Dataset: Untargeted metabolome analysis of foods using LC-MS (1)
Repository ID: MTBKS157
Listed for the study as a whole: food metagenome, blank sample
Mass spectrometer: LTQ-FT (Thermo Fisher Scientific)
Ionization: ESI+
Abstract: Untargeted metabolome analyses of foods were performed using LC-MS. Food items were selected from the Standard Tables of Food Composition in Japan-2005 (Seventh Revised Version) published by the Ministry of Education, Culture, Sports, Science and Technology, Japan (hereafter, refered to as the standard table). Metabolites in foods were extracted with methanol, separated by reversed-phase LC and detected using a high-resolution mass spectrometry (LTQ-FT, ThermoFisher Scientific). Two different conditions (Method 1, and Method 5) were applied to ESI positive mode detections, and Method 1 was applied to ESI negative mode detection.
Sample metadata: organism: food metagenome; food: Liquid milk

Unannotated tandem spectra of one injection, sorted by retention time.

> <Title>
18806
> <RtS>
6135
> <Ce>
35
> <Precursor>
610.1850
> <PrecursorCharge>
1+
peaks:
221.123(3.7)
265.088(2.6)
267.129(18.6)
281.094(7.7)
355.074(100.0)
371.088(5.6)
489.217(2.7)
577.037(2.7)
591.682(8.3)
592.555(3.6)

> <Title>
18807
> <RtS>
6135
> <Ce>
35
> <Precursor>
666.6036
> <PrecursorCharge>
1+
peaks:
213.169(16.3)
230.778(5.0)
310.801(7.1)
335.215(9.5)
351.370(7.9)
355.121(14.4)
412.245(26.4)
418.895(19.5)
423.733(17.4)
431.276(15.9)
435.157(18.1)
438.983(12.6)
445.520(11.5)
478.468(40.2)
522.610(9.4)
534.983(13.7)
550.628(43.5)
552.260(31.5)
553.638(8.6)
578.560(12.0)
580.421(25.7)
596.606(19.1)
603.647(8.9)
605.184(36.7)
607.834(7.9)
617.445(29.9)
621.130(18.8)
630.251(36.4)
635.340(26.6)
648.559(69.3)
649.853(100.0)
651.671(17.2)

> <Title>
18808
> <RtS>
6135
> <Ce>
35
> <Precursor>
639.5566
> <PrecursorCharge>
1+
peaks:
187.197(2.9)
188.896(2.0)
274.963(3.2)
299.141(3.0)
309.209(2.1)
313.199(3.8)
319.364(3.7)
327.372(100.0)
341.288(3.2)
358.983(5.8)
360.407(2.6)
369.304(14.0)
371.311(33.7)
373.273(6.9)
375.214(2.4)
387.224(5.0)
389.220(35.5)
394.912(3.9)
401.459(2.0)
404.137(3.0)
407.024(22.2)
410.252(2.6)
429.846(2.4)
467.425(2.9)
468.347(2.6)
487.303(2.4)
509.709(3.3)
553.438(2.3)
576.136(3.8)
609.476(2.3)
611.641(48.7)
621.480(93.8)
622.371(8.6)

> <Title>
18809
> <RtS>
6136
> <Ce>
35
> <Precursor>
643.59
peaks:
195.059(5.7)
263.095(6.0)
273.223(4.2)
280.309(3.4)
287.090(9.4)
287.967(21.6)
310.914(3.8)
331.853(5.3)
376.164(8.7)
397.113(7.2)
418.469(5.3)
442.684(3.2)
452.023(7.6)
506.103(11.1)
507.697(18.6)
508.548(3.2)
521.699(15.1)
527.595(4.3)
528.313(6.6)
530.309(8.0)
536.435(3.2)
548.367(5.8)
563.650(8.2)
572.855(4.0)
576.373(10.5)
593.974(12.7)
600.283(3.2)
612.170(11.9)
625.941(100.0)
626.786(15.7)

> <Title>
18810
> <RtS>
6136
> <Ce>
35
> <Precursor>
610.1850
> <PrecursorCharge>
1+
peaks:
221.113(3.5)
251.092(2.6)
267.070(20.8)
267.974(4.2)
281.103(11.3)
282.278(3.3)
328.317(2.4)
355.096(100.0)
356.170(50.7)
371.065(5.3)
372.084(3.7)
415.096(2.1)
577.052(2.8)
592.728(8.7)

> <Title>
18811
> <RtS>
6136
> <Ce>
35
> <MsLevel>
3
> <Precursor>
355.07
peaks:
267.007(100.0)
284.914(12.7)
339.011(3.3)

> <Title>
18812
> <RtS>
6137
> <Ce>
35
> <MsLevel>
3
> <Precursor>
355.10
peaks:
266.986(100.0)
285.008(12.5)
339.293(2.2)

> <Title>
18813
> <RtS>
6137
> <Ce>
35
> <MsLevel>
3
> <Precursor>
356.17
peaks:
267.022(42.9)
268.029(100.0)
285.049(6.2)
285.960(9.0)
339.135(2.1)
340.220(10.1)

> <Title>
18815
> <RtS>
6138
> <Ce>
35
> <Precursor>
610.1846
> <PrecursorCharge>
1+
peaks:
221.051(4.3)
267.087(16.2)
281.053(8.5)
327.281(2.0)
355.144(100.0)
371.131(5.9)
415.010(2.2)
489.160(2.2)
576.742(2.1)
591.611(12.8)

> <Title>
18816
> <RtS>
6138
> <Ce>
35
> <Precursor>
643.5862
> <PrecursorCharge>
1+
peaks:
221.954(6.6)
252.174(6.6)
287.985(16.6)
317.101(6.6)
349.281(10.7)
355.144(6.7)
356.240(13.6)
372.423(7.4)
382.153(5.3)
391.280(7.0)
392.308(7.3)
403.359(5.3)
433.512(10.7)
434.348(26.1)
456.465(18.2)
473.297(4.9)
485.313(7.5)
490.311(9.4)
492.099(6.4)
507.157(13.9)
514.511(5.4)
524.270(4.4)
547.236(6.2)
553.047(6.2)
554.758(8.0)
564.981(6.6)
568.484(7.5)
569.349(9.7)
572.095(19.6)
573.333(10.5)
594.041(6.3)
606.909(6.0)
607.924(18.9)
612.324(45.2)
625.598(100.0)
626.544(59.6)

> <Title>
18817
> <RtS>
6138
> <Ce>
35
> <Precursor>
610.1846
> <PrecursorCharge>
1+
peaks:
267.011(12.0)
268.053(4.9)
281.028(7.9)
282.202(3.7)
355.072(100.0)
356.171(38.0)
371.047(8.5)
372.157(4.6)
416.291(2.5)
592.544(4.2)
593.497(2.2)

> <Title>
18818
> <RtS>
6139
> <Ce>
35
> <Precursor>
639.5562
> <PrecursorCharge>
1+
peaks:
242.740(3.7)
249.260(3.4)
283.300(3.0)
300.915(3.4)
327.302(71.6)
329.172(2.7)
359.227(6.7)
373.230(23.7)
389.198(53.2)
407.391(3.7)
429.965(17.4)
450.793(10.4)
492.300(9.7)
495.510(2.7)
512.268(8.5)
523.327(6.5)
539.541(10.5)
585.731(12.3)
590.532(28.7)
607.364(2.4)
611.927(28.2)
621.463(100.0)
622.410(9.8)

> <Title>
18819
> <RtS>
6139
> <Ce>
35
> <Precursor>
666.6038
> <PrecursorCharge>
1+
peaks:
236.936(15.1)
327.134(51.9)
365.314(50.1)
387.239(38.7)
389.335(37.5)
394.682(18.2)
397.026(44.5)
414.056(30.7)
417.499(37.5)
428.960(39.5)
438.665(37.1)
439.469(20.5)
445.506(27.7)
446.302(23.5)
453.450(11.0)
457.540(13.0)
469.387(31.8)
483.354(23.7)
495.446(31.9)
499.159(22.3)
510.315(59.4)
529.784(10.6)
541.473(13.1)
547.849(28.8)
551.354(14.1)
562.456(43.1)
581.686(29.8)
594.021(37.3)
595.236(60.0)
611.229(100.0)
618.455(33.9)
631.170(12.0)
633.897(20.8)
649.176(86.7)
650.171(35.3)
651.182(12.0)

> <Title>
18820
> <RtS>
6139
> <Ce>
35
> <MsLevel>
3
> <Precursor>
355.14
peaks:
267.037(100.0)
284.958(6.8)
339.173(4.7)

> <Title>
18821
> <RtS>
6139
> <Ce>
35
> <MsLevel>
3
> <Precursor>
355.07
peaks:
267.112(100.0)
284.890(15.0)
339.038(3.3)

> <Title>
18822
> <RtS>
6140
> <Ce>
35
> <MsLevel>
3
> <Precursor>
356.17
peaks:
267.067(44.5)
268.044(100.0)
285.177(3.7)
285.953(4.0)
308.386(2.0)
340.013(2.6)

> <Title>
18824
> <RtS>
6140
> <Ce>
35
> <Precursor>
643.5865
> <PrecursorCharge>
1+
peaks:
221.070(6.1)
250.958(10.2)
284.325(6.4)
286.960(27.1)
287.983(5.5)
317.347(5.9)
347.256(11.3)
361.326(7.2)
391.173(18.7)
403.154(5.4)
407.285(12.0)
417.064(13.1)
431.479(6.1)
434.216(22.3)
450.171(11.8)
471.705(9.4)
481.548(9.3)
483.002(10.6)
492.083(25.2)
507.132(14.9)
548.389(20.1)
556.170(12.1)
558.484(8.8)
566.334(10.7)
571.381(9.9)
576.663(29.7)
584.291(7.0)
590.324(13.5)
597.180(8.6)
598.883(5.5)
611.020(9.0)
612.257(31.4)
624.455(11.7)
625.516(86.8)
626.385(100.0)
627.712(9.4)

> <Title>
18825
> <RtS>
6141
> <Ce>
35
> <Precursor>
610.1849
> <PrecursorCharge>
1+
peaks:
221.059(7.1)
222.010(3.6)
222.997(4.7)
267.035(13.0)
268.285(9.0)
269.172(5.6)
281.022(8.5)
282.082(5.2)
283.033(5.0)
284.975(2.9)
355.114(78.1)
356.148(100.0)
357.196(58.7)
371.057(5.2)
372.049(4.9)
373.002(3.2)
415.949(2.7)
491.085(3.0)
507.244(2.5)
577.946(3.3)
579.132(2.9)
593.683(5.8)
595.070(6.7)

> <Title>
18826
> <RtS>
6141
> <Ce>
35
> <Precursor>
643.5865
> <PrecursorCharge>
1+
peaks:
253.869(2.2)
302.052(5.1)
309.198(6.1)
316.284(3.6)
321.184(3.9)
325.147(7.3)
339.088(3.1)
352.317(2.7)
353.225(8.4)
373.385(4.6)
376.932(6.1)
395.308(2.3)
408.068(4.5)
418.487(4.1)
419.237(6.4)
432.118(2.6)
433.240(5.8)
435.137(2.5)
438.046(8.8)
449.463(6.9)
463.525(2.9)
469.481(6.5)
489.836(6.4)
509.439(13.4)
523.223(55.9)
544.228(2.6)
567.159(5.5)
569.627(2.9)
577.717(5.2)
583.307(9.5)
595.238(7.9)
600.372(3.9)
609.655(2.4)
613.029(6.1)
626.613(41.8)
627.378(100.0)

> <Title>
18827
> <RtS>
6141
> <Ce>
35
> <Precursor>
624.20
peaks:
174.970(14.5)
183.017(4.2)
267.205(38.6)
282.930(7.2)
293.355(7.7)
303.134(8.7)
315.136(13.6)
335.344(7.7)
336.889(7.6)
339.183(27.9)
341.375(9.6)
355.072(84.3)
367.379(17.4)
379.297(23.4)
415.085(7.5)
439.123(18.3)
451.437(9.2)
472.211(23.8)
473.346(15.8)
491.558(9.2)
521.226(8.1)
523.159(7.5)
532.609(24.0)
538.339(25.3)
541.361(8.5)
545.815(8.4)
548.827(39.4)
549.707(8.9)
553.286(11.9)
554.545(11.8)
563.523(9.1)
564.596(11.3)
575.439(15.7)
596.227(4.7)
605.554(26.8)
606.869(100.0)

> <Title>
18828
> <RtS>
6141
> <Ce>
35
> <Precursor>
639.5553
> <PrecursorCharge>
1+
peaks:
189.142(7.2)
201.238(7.3)
205.041(11.2)
214.984(16.7)
246.963(5.7)
276.940(4.5)
302.870(12.3)
305.179(11.3)
311.249(6.6)
327.279(41.4)
341.255(9.0)
369.061(28.7)
387.423(20.6)
389.138(100.0)
407.156(3.3)
430.354(7.7)
453.364(9.2)
495.551(6.1)
509.090(13.8)
524.251(6.4)
553.538(24.4)
557.369(12.5)
569.729(6.7)
582.992(6.3)
604.708(10.5)
611.485(67.2)
621.404(99.7)
622.647(3.8)

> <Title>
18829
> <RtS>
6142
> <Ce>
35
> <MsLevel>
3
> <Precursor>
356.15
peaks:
267.028(26.8)
268.073(100.0)
269.054(6.7)
284.953(3.6)
286.091(9.9)
340.252(7.6)
341.203(2.0)

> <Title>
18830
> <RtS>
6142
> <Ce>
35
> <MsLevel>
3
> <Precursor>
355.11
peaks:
267.100(100.0)
285.046(11.4)
339.316(2.8)

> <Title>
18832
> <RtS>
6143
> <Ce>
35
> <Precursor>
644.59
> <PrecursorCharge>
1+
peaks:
205.046(8.1)
207.099(6.9)
256.913(6.5)
262.996(2.8)
354.382(4.5)
377.467(4.9)
395.025(2.5)
409.455(16.0)
418.916(4.0)
455.256(4.7)
493.550(10.2)
499.352(3.4)
519.537(4.9)
521.096(5.3)
523.282(100.0)
530.017(7.6)
541.064(5.0)
559.282(4.2)
566.820(5.4)
567.748(4.8)
573.412(3.8)
577.554(16.1)
590.104(5.9)
595.677(6.8)
601.622(2.6)
613.207(2.8)
616.040(3.0)
627.080(91.4)

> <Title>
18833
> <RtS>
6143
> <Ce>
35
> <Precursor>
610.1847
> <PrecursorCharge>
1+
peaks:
220.976(4.5)
222.130(2.3)
223.178(3.0)
265.283(2.4)
267.015(16.7)
267.948(10.9)
269.065(6.7)
281.196(5.6)
282.043(7.1)
283.079(5.9)
285.033(2.7)
355.072(89.6)
356.111(100.0)
357.161(58.3)
370.942(2.5)
372.045(3.9)
373.009(4.8)
490.156(2.0)
507.365(2.8)
577.502(2.2)
578.864(4.1)
581.207(3.2)
593.651(7.3)
595.050(13.6)

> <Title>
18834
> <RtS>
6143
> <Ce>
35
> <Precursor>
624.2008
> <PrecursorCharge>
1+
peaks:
239.883(35.0)
248.151(9.5)
267.234(53.5)
337.364(6.2)
340.390(10.0)
341.350(10.8)
348.003(18.2)
355.098(100.0)
362.245(68.3)
371.298(66.2)
372.421(21.4)
373.428(15.5)
382.297(8.1)
399.380(17.0)
447.495(44.0)
476.078(32.8)
520.292(16.8)
527.790(28.2)
528.585(34.6)
536.146(12.5)
538.059(44.0)
546.399(30.6)
564.497(6.2)
565.623(20.1)
575.513(16.9)
577.182(21.2)
583.833(7.9)
588.167(41.2)
605.218(56.9)
605.988(54.3)
606.854(38.4)
608.792(12.7)

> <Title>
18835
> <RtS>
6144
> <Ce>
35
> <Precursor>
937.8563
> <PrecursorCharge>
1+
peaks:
390.808(6.0)
417.088(25.7)
430.886(4.0)
431.509(5.4)
446.078(4.8)
457.008(4.1)
462.227(2.3)
625.646(100.0)
642.923(9.4)
685.736(5.8)
772.390(11.9)
807.491(8.2)
839.227(7.7)
842.819(3.3)
864.135(16.3)
884.301(5.0)
885.580(6.1)
888.510(4.7)
891.150(3.6)
893.257(5.6)
919.138(2.3)
920.067(12.8)

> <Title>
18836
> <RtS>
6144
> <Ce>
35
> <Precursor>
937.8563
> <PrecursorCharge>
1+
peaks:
304.214(13.1)
418.254(39.2)
430.979(37.0)
625.645(100.0)
626.840(39.6)
669.201(33.2)
847.903(21.5)
864.814(29.4)

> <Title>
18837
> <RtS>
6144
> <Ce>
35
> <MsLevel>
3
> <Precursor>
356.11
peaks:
267.018(30.3)
268.089(100.0)
269.164(2.3)
284.949(3.8)
285.861(4.3)
340.311(7.5)

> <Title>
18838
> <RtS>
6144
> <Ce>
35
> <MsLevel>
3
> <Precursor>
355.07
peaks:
267.001(100.0)
268.106(2.1)
284.829(14.5)

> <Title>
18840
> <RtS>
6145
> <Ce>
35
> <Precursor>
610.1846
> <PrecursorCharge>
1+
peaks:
221.107(4.2)
222.127(3.6)
267.065(20.7)
267.960(8.7)
269.054(7.2)
281.124(8.6)
282.152(7.5)
283.261(4.7)
284.918(3.2)
285.824(2.9)
298.713(2.0)
355.138(100.0)
356.120(93.4)
357.095(75.0)
371.111(3.9)
372.129(6.7)
373.062(4.8)
402.829(2.1)
417.029(4.1)
491.252(3.3)
507.063(3.1)
545.556(2.5)
576.127(2.1)
578.946(3.9)
593.520(4.3)
594.791(11.1)
595.539(5.3)

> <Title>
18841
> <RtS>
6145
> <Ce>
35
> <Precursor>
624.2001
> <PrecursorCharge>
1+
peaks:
189.138(3.7)
259.012(4.4)
267.094(18.5)
296.851(14.9)
307.369(8.8)
330.947(11.2)
339.301(3.5)
351.917(11.0)
355.135(100.0)
361.129(22.5)
371.318(18.1)
372.389(3.4)
405.447(3.0)
415.452(10.8)
436.528(6.2)
448.805(6.6)
481.383(8.7)
487.720(6.6)
490.740(4.8)
499.196(4.8)
525.785(9.1)
527.249(24.4)
534.332(12.0)
535.582(16.0)
563.673(8.4)
567.457(6.6)
569.186(4.9)
577.088(10.8)
582.497(7.3)
587.443(7.0)
588.331(4.4)
593.184(29.9)
594.311(6.0)
605.356(49.0)
606.272(86.4)
606.888(27.0)

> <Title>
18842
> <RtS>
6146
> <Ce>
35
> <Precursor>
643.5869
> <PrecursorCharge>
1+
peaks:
454.343(7.4)
458.316(7.6)
508.356(20.0)
509.278(14.6)
523.125(83.3)
574.364(4.7)
577.129(22.6)
577.744(9.0)
581.596(4.3)
609.510(7.4)
612.953(8.8)
617.077(7.7)
626.367(85.3)
627.096(100.0)

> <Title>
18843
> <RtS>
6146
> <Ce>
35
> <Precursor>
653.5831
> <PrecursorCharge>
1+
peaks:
186.835(5.3)
218.825(8.1)
230.221(11.3)
233.077(9.2)
265.296(11.9)
285.253(6.9)
292.229(9.3)
307.264(8.1)
313.106(4.3)
340.896(8.3)
369.416(21.2)
372.363(6.8)
379.097(3.8)
383.396(55.7)
401.278(16.8)
403.247(5.6)
406.970(8.3)
431.464(14.8)
439.499(15.1)
443.393(10.8)
471.451(14.5)
477.432(3.9)
485.534(7.8)
509.681(78.2)
523.471(6.1)
524.522(7.3)
527.229(52.3)
540.576(12.8)
541.454(12.8)
583.318(9.1)
585.336(9.8)
599.670(8.1)
604.432(3.6)
623.403(18.8)
635.578(100.0)
636.240(7.4)

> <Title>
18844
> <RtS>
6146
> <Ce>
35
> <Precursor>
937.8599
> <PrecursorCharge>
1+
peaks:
309.068(4.1)
330.331(4.6)
358.180(4.4)
413.460(13.1)
417.434(9.0)
430.360(4.0)
435.249(2.8)
442.496(9.5)
529.208(3.6)
531.573(9.9)
546.269(3.0)
599.178(10.4)
625.559(100.0)
641.861(19.6)
643.239(6.4)
665.520(14.0)
703.584(3.5)
739.404(2.3)
758.164(7.9)
775.524(3.1)
824.809(4.2)
832.428(2.4)
843.910(4.3)
851.607(2.2)
863.852(7.7)
891.640(3.1)
920.166(31.0)

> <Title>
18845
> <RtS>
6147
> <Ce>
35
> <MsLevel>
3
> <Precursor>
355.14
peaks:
267.002(100.0)
268.021(8.0)
269.067(5.5)
284.889(15.2)
339.128(6.0)

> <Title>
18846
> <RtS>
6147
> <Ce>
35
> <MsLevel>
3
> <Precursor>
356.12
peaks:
267.068(74.5)
268.079(100.0)
269.112(14.5)
270.079(5.2)
286.081(12.3)
287.122(4.5)
340.301(9.2)

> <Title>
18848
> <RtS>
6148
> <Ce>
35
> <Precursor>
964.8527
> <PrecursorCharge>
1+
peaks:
372.850(4.2)
373.745(3.9)
625.481(61.4)
626.546(100.0)
642.436(6.3)
643.234(24.8)
644.155(11.9)
648.606(2.9)
791.651(2.1)
839.268(3.1)
876.180(3.3)
889.973(2.7)
890.942(10.4)
946.904(3.7)

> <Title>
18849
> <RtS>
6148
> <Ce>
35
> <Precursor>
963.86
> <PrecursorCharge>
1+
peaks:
373.301(6.6)
625.489(100.0)
642.891(18.0)
665.665(4.1)
719.822(3.1)
890.058(8.2)
928.885(2.8)
945.112(3.5)

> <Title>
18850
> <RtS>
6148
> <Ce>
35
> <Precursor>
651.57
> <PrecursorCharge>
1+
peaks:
266.916(2.8)
295.336(3.3)
311.278(13.9)
313.332(3.1)
320.375(3.1)
325.382(7.7)
341.315(6.0)
351.320(18.9)
369.258(61.3)
383.178(6.7)
448.885(4.5)
450.470(4.1)
461.241(2.9)
475.010(5.8)
489.316(2.9)
516.025(2.3)
521.106(6.6)
539.505(4.8)
551.527(2.6)
577.661(100.0)
581.306(8.1)
583.720(3.6)
584.364(4.3)
590.913(4.1)
595.295(58.3)
595.936(4.2)
605.634(2.9)
609.642(7.9)
612.369(2.6)
617.336(10.5)
619.349(11.6)
623.701(2.3)
633.320(35.3)
634.322(14.5)
